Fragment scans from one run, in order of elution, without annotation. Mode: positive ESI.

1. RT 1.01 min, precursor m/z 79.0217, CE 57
61.0112 224
62.0190 69
63.9983 999
79.0217 931

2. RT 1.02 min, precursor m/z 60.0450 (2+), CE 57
60.0450 999
87.2956 6
120.0848 5

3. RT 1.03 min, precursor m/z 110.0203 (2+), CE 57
54.6444 168
56.5478 156
64.5305 153
72.9376 170
82.0654 242
87.0046 999
90.9479 190
96.0091 180
100.6146 133
104.9196 140
113.9639 339
131.9743 379
148.0129 138
151.8432 129
165.7069 141
180.0650 122
180.4800 142

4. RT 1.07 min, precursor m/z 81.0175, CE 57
63.0070 214
64.0149 76
65.9941 999
81.0175 923

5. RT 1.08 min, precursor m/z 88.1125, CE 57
51.0642 23
60.0815 50
62.9255 22
70.0657 82
83.9908 37
88.1125 999

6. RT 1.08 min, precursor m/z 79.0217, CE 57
61.0112 233
62.0191 68
63.9983 999
79.0217 951

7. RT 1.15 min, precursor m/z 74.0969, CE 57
56.0499 18
57.0340 9
57.0705 27
58.0229 6
74.0970 999

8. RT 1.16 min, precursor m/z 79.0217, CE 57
61.0113 238
62.0191 69
63.9983 999
79.0217 962

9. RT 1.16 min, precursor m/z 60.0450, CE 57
60.0450 999
60.0814 22

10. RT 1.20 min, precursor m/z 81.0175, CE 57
63.0070 236
64.0149 72
65.9941 999
81.0175 964

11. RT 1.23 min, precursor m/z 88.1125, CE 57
60.0814 42
70.0656 65
88.1125 999

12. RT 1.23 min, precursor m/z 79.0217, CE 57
61.0112 237
62.0190 73
62.9905 44
63.9983 999
79.0217 942

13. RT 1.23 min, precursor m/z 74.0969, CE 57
56.0501 22
57.0342 11
57.0705 24
74.0970 999

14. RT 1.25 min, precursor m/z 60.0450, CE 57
60.0450 999
60.0814 30

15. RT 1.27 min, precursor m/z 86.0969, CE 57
57.0579 60
68.0500 92
69.0341 999
69.0704 161
86.0969 353

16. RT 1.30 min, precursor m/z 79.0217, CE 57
61.0112 232
62.0190 73
63.9983 999
79.0217 904

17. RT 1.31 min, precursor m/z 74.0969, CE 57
56.0501 20
57.0341 9
57.0705 33
74.0969 999

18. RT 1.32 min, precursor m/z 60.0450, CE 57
53.9498 6
60.0450 999

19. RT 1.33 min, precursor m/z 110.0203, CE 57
69.0013 235
87.0044 999

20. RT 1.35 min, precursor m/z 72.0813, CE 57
53.0392 46
55.0548 999
56.0501 125
57.0579 396
72.0813 756

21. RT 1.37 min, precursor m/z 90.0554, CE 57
62.1512 667
72.0816 999
88.5169 691
90.0556 991

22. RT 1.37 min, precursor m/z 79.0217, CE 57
61.0112 242
62.0191 75
62.9905 41
63.9983 999
79.0217 968

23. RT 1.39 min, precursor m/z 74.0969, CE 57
56.0502 22
57.0705 18
74.0970 999

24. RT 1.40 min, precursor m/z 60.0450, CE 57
60.0450 999
60.0673 5
60.0814 26

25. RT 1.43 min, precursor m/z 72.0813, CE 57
53.0392 68
55.0549 999
56.0501 102
57.0579 443
72.0813 765

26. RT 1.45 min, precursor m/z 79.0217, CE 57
61.0112 230
62.0190 74
63.9983 999
79.0217 945

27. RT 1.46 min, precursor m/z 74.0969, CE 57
56.0501 14
57.0705 20
58.0657 123
59.0735 75
74.0970 999

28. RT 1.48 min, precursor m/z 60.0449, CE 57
60.0450 999
60.0813 32

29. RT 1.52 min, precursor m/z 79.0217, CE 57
61.0112 228
62.0191 73
63.9983 999
79.0217 965

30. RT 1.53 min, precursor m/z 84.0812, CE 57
56.0500 100
67.0547 37
82.0656 34
84.0813 999

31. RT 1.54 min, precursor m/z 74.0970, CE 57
56.0501 23
57.0705 24
58.0657 46
59.0736 29
74.0970 999

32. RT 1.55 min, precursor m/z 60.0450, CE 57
60.0450 999
60.0815 29

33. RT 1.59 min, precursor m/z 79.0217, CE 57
61.0112 235
62.0191 75
63.9983 999
79.0217 954

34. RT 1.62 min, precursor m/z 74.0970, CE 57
56.0501 20
57.0705 36
74.0970 999

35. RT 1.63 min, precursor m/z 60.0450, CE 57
60.0450 999
60.0676 7
60.0814 22

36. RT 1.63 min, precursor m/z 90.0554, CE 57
72.0814 999
79.2115 405
90.0554 701

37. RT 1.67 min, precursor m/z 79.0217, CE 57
61.0112 242
62.0191 76
62.9905 42
63.9983 999
79.0217 995

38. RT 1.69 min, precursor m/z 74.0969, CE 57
56.0500 29
57.0341 12
57.0705 266
74.0969 999

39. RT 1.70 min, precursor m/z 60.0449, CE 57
60.0450 999
60.0814 291

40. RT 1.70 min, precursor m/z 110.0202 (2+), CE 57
54.3652 100
55.0296 123
82.0654 170
87.0045 999
94.0938 83
96.0099 191
113.9641 335
131.9745 223
208.2448 106

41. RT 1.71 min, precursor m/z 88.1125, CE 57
60.0814 41
70.0656 86
88.1126 999

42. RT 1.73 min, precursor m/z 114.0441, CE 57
54.9117 47
72.0448 219
86.0717 999
104.0824 191

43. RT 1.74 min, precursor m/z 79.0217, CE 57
61.0113 239
62.0191 73
63.9983 999
79.0217 981

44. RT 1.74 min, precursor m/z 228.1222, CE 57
114.0665 999
115.0641 99
115.0704 721

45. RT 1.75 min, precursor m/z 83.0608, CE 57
55.0549 10
56.0501 97
83.0609 999

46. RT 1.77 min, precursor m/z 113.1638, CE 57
69.0452 958
70.0291 414
86.0718 999
104.0807 255

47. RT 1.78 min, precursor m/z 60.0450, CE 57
60.0450 999
60.0643 159
60.0813 117

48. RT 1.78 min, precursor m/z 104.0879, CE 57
58.0657 220
59.0735 44
60.0814 999

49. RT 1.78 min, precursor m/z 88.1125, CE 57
60.0813 34
70.0657 62
71.0609 88
85.9120 23
88.1125 999

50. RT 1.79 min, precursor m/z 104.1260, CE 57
58.0658 214
59.0737 40
60.0814 999

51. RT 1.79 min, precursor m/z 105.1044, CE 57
58.0657 156
59.0691 209
60.0814 682
61.0847 999

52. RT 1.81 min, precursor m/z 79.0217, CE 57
61.0113 230
62.0191 67
63.9983 999
79.0217 902

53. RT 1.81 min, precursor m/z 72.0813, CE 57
55.0548 194
56.0500 20
57.0579 106
72.0813 999

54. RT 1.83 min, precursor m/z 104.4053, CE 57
58.0657 231
59.0734 50
60.0814 999

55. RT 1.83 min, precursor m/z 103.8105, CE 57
58.0657 202
59.0736 43
60.0814 999

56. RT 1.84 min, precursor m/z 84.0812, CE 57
55.0549 37
56.0501 295
67.0547 23
69.0579 12
84.0813 999

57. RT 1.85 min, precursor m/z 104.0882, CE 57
58.0657 222
59.0736 43
60.0814 999

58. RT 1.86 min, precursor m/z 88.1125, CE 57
53.0391 47
60.0814 21
70.0656 48
71.0498 49
88.1125 999

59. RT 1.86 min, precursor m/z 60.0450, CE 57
60.0450 999
60.0643 360
60.0814 79

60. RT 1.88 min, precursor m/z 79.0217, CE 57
61.0112 228
62.0191 70
62.9905 42
63.9983 999
79.0217 907

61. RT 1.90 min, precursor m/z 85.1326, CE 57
66.1159 995
68.1300 999
85.1327 429

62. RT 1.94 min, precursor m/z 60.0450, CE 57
60.0450 999
60.0583 218
60.0643 712

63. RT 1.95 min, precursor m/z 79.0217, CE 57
61.0112 230
62.0191 69
62.9905 43
63.9983 999
79.0217 935

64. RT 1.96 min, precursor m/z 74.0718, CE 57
57.0453 999
74.0718 350

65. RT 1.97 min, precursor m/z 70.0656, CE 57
68.0500 25
70.0656 999

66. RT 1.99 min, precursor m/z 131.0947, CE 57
70.0657 440
71.0690 999
113.0910 139

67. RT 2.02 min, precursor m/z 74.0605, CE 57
56.0501 999
57.0341 444
57.0452 86
74.0605 906

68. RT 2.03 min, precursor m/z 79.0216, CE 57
61.0112 218
62.0190 69
63.9983 999
79.0217 937

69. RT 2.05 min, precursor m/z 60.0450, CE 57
60.0450 999
60.0583 279
60.0643 838

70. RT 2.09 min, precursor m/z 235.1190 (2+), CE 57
70.0657 204
81.0452 56
82.0530 128
83.0609 119
93.0452 86
110.0716 500
162.1028 52
166.0612 32
207.1243 38
217.1087 21
235.1190 999

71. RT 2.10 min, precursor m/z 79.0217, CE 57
61.0112 231
62.0191 68
63.9983 999
79.0217 920

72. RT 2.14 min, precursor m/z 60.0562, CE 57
60.0562 999

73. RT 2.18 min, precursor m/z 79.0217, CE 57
61.0112 216
62.0191 75
63.9983 999
79.0217 936

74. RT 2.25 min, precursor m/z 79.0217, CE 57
61.0113 226
62.0191 69
63.9983 999
79.0217 966

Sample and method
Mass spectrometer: Thermo Q Exactive HF hybrid Orbitrap
Sample: dose: 20 µM; run type: medium control; treatment: Carbinoxaminemaleate; material: bacterial growth medium; medium: Brain Heart Infusion; sample source: bacterial growth media
Data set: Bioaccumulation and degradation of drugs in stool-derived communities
